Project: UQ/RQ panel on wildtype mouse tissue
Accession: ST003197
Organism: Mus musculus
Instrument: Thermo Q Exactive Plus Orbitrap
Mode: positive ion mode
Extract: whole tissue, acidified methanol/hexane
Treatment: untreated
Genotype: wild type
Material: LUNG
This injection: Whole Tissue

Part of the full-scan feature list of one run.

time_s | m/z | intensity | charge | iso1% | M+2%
161 | 625.393 | 5.0e4 | - | - | -
161 | 669.420 | 4.5e4 | - | - | -
161 | 701.410 | 4.0e4 | - | - | -
161 | 620.438 | 3.6e4 | - | - | -
161 | 713.445 | 2.6e4 | - | - | -
161 | 709.514 | 2.3e4 | - | - | -
161 | 820.589 | 3.1e4 | - | - | -
161 | 612.540 | 2.6e4 | 1 | 52 | -
161 | 788.642 | 3.3e4 | - | - | -
161 | 859.532 | 3.3e4 | - | - | -
162 | 858.522 | 2.7e4 | - | - | -
162 | 789.528 | 2.7e4 | - | - | -
162 | 910.552 | 2.9e4 | - | - | -
162 | 832.513 | 2.3e4 | - | - | -
162 | 834.491 | 3.2e4 | - | - | -
162 | 788.657 | 3.2e4 | - | - | -
163 | 858.513 | 2.6e4 | - | - | -
163 | 757.561 | 4.1e4 | - | - | -
166 | 757.575 | 3.3e4 | - | - | -
166 | 820.599 | 3.0e4 | - | - | -
168 | 788.639 | 2.8e4 | - | - | -
169 | 834.525 | 2.8e4 | - | - | -
170 | 858.520 | 2.7e4 | - | - | -
171 | 716.534 | 2.5e4 | - | - | -
171 | 788.636 | 2.6e4 | - | - | -
171 | 818.601 | 2.3e4 | - | - | -
172 | 708.509 | 6.2e4 | 1 | 44 | -
172 | 669.421 | 3.3e4 | - | - | -
172 | 701.410 | 2.3e4 | - | - | -
173 | 762.589 | 4.7e4 | - | - | -
173 | 861.523 | 2.6e4 | 1 | 65 | -
173 | 834.593 | 2.9e4 | - | - | -
173 | 818.601 | 2.5e4 | - | - | -
174 | 788.642 | 3.3e4 | - | - | -
174 | 830.581 | 2.5e4 | - | - | -
174 | 757.561 | 4.0e4 | - | - | -
176 | 788.658 | 3.0e4 | - | - | -
177 | 835.527 | 2.4e4 | - | - | -
177 | 860.525 | 3.9e4 | - | - | -
177 | 858.516 | 2.7e4 | - | - | -
177 | 876.554 | 2.3e4 | - | - | -
177 | 789.547 | 2.5e4 | - | - | -
178 | 762.606 | 4.3e4 | - | - | -
178 | 834.520 | 3.0e4 | - | - | -
178 | 738.544 | 2.5e4 | - | - | -
178 | 788.639 | 2.4e4 | - | - | -
179 | 789.526 | 2.5e4 | - | - | -
187 | 708.508 | 3.5e4 | 1 | 57 | -
187 | 680.481 | 4.3e4 | 1 | 42 | -
189 | 858.520 | 2.7e4 | - | - | -
189 | 818.605 | 2.4e4 | - | - | -
189 | 788.637 | 2.3e4 | - | - | -
193 | 788.655 | 2.8e4 | - | - | -
199 | 680.481 | 4.0e4 | 1 | 50 | -
200 | 834.527 | 3.3e4 | - | - | -
202 | 834.515 | 3.2e4 | - | - | -
203 | 834.596 | 2.5e4 | - | - | -
205 | 762.590 | 4.1e4 | - | - | -
205 | 601.521 | 3.1e4 | 1 | 55 | -
205 | 740.536 | 2.7e4 | - | - | -
208 | 789.528 | 2.4e4 | - | - | -
213 | 834.524 | 3.0e4 | - | - | -
215 | 788.638 | 2.7e4 | - | - | -
216 | 680.480 | 4.4e4 | 1 | 50 | -
216 | 708.508 | 3.7e4 | - | - | -
219 | 773.447 | 3.3e4 | - | - | -
219 | 834.516 | 2.7e4 | - | - | -
219 | 701.410 | 2.6e4 | - | - | -
221 | 876.553 | 2.3e4 | - | - | -
223 | 788.636 | 2.5e4 | - | - | -
227 | 680.483 | 2.8e4 | - | - | -
228 | 762.591 | 4.7e4 | - | - | -
229 | 818.607 | 2.8e4 | - | - | -
230 | 858.519 | 2.9e4 | - | - | -
231 | 788.540 | 5.5e4 | - | - | -
233 | 816.701 | 2.4e4 | - | - | -
234 | 630.551 | 3.2e4 | 1 | 45 | -
234 | 902.583 | 2.6e4 | - | - | -
234 | 876.546 | 2.4e4 | - | - | -
235 | 625.518 | 4.4e4 | - | - | -
235 | 885.548 | 2.8e4 | 1 | 80 | -
236 | 651.536 | 4.7e4 | - | - | -
237 | 623.504 | 4.2e4 | - | - | -
237 | 722.496 | 3.2e4 | - | - | -
237 | 861.498 | 3.0e4 | - | - | -
237 | 789.549 | 2.6e4 | - | - | -
237 | 738.538 | 2.7e4 | - | - | -
237 | 638.558 | 2.6e4 | 1 | 61 | -
238 | 605.549 | 5.7e4 | 1 | 40 | -
238 | 816.717 | 3.4e4 | - | - | -
238 | 652.540 | 2.5e4 | - | - | -
239 | 830.566 | 6.0e4 | - | - | -
239 | 762.498 | 5.7e4 | - | - | -
239 | 818.606 | 4.8e4 | - | - | -
239 | 763.512 | 3.7e4 | - | - | -
239 | 681.486 | 2.3e4 | - | - | -
239 | 611.540 | 5.8e4 | - | - | -
239 | 740.533 | 5.4e4 | 1 | 52 | -
239 | 692.527 | 3.6e4 | 1 | 46 | -
239 | 803.576 | 3.0e4 | - | - | -
239 | 856.583 | 3.0e4 | - | - | -
239 | 799.536 | 2.6e4 | - | - | -
239 | 709.508 | 2.4e4 | - | - | -
239 | 624.506 | 2.4e4 | - | - | -
240 | 742.549 | 4.2e4 | - | - | -
240 | 637.556 | 5.4e4 | - | - | -
240 | 846.615 | 2.4e4 | - | - | -
240 | 612.526 | 2.3e4 | - | - | -
241 | 773.578 | 3.6e4 | - | - | -
241 | 873.728 | 2.5e4 | - | - | -
242 | 789.639 | 5.1e4 | - | - | -
242 | 821.602 | 4.9e4 | - | - | -
242 | 700.532 | 3.6e4 | - | - | -
242 | 824.627 | 3.6e4 | - | - | -
242 | 831.572 | 3.1e4 | - | - | -
242 | 928.780 | 3.5e4 | - | - | -
242 | 635.459 | 2.6e4 | - | - | -
242 | 660.483 | 2.5e4 | - | - | -
243 | 878.489 | 3.1e4 | - | - | -
243 | 693.528 | 2.5e4 | - | - | -
244 | 605.538 | 4.0e4 | - | - | -
244 | 907.675 | 3.0e4 | - | - | -
244 | 896.737 | 3.0e4 | 1 | 58 | -
244 | 723.516 | 2.5e4 | - | - | -
245 | 789.521 | 3.8e4 | - | - | -
245 | 830.575 | 3.1e4 | - | - | -
245 | 644.497 | 5.9e4 | - | - | -
245 | 602.523 | 2.6e4 | - | - | -
246 | 788.509 | 4.7e4 | - | - | -
246 | 600.472 | 4.6e4 | - | - | -
247 | 789.498 | 3.0e4 | - | - | -
247 | 855.741 | 2.8e4 | 1 | 64 | -
247 | 602.520 | 4.5e4 | - | - | -
247 | 714.446 | 3.5e4 | - | - | -
247 | 657.500 | 3.5e4 | - | - | -
247 | 892.705 | 3.0e4 | - | - | -
247 | 845.521 | 2.7e4 | - | - | -
247 | 853.723 | 2.5e4 | - | - | -
247 | 697.512 | 2.4e4 | - | - | -
248 | 658.510 | 5.4e4 | - | - | -
248 | 614.483 | 5.2e4 | - | - | -
248 | 906.525 | 4.6e4 | - | - | -
248 | 631.473 | 3.3e4 | - | - | -
248 | 873.751 | 2.3e4 | - | - | -
249 | 896.754 | 5.5e4 | - | - | -
249 | 693.462 | 5.4e4 | - | - | -
249 | 615.622 | 4.9e4 | - | - | -
249 | 814.667 | 3.8e4 | - | - | -
249 | 617.510 | 3.8e4 | - | - | -
249 | 787.461 | 2.9e4 | - | - | -
249 | 691.463 | 2.9e4 | - | - | -
249 | 698.542 | 2.5e4 | - | - | -
250 | 606.482 | 3.9e4 | 1 | 51 | 59
250 | 969.674 | 2.9e4 | - | - | -
250 | 775.427 | 5.5e4 | - | - | -
250 | 906.539 | 5.4e4 | - | - | -
250 | 686.534 | 5.4e4 | - | - | -
250 | 700.544 | 5.4e4 | - | - | -
250 | 673.508 | 4.6e4 | - | - | -
250 | 694.025 | 4.1e4 | - | - | -
250 | 689.519 | 3.8e4 | - | - | -
250 | 935.564 | 3.7e4 | - | - | -
250 | 635.990 | 3.3e4 | - | - | -
250 | 714.554 | 3.2e4 | - | - | -
250 | 626.499 | 2.8e4 | - | - | -
250 | 692.520 | 2.4e4 | - | - | -
250 | 826.581 | 2.3e4 | - | - | -
251 | 678.005 | 5.0e4 | 1 | 27 | -
251 | 648.984 | 4.4e4 | 1 | 23 | -
251 | 643.533 | 3.7e4 | - | - | -
251 | 799.575 | 3.7e4 | - | - | -
251 | 898.778 | 3.6e4 | - | - | -
251 | 789.605 | 3.5e4 | - | - | -
251 | 665.004 | 3.2e4 | - | - | -
251 | 723.046 | 3.0e4 | - | - | -
251 | 823.611 | 3.0e4 | - | - | -
251 | 670.525 | 2.3e4 | - | - | -
251 | 707.025 | 4.8e4 | - | - | -
251 | 612.506 | 4.3e4 | 1 | 50 | -
251 | 618.420 | 2.9e4 | - | - | -
251 | 752.062 | 2.8e4 | - | - | -
251 | 781.081 | 2.8e4 | - | - | -
252 | 684.566 | 3.4e4 | - | - | -
252 | 630.470 | 2.4e4 | - | - | -
252 | 848.637 | 2.3e4 | - | - | -
253 | 949.679 | 6.3e4 | - | - | -
253 | 801.487 | 6.1e4 | - | - | -
253 | 905.522 | 6.1e4 | - | - | -
253 | 837.573 | 6.1e4 | - | - | -
253 | 615.590 | 5.7e4 | - | - | -
253 | 842.698 | 4.9e4 | 1 | 61 | -
253 | 819.468 | 4.8e4 | - | - | -
253 | 969.666 | 4.5e4 | - | - | -
253 | 758.465 | 4.0e4 | - | - | -
253 | 616.468 | 4.0e4 | - | - | -
253 | 787.444 | 4.0e4 | - | - | -
253 | 684.371 | 3.9e4 | - | - | -
253 | 772.601 | 3.6e4 | - | - | -
253 | 821.590 | 3.5e4 | - | - | -
253 | 619.962 | 3.2e4 | - | - | -
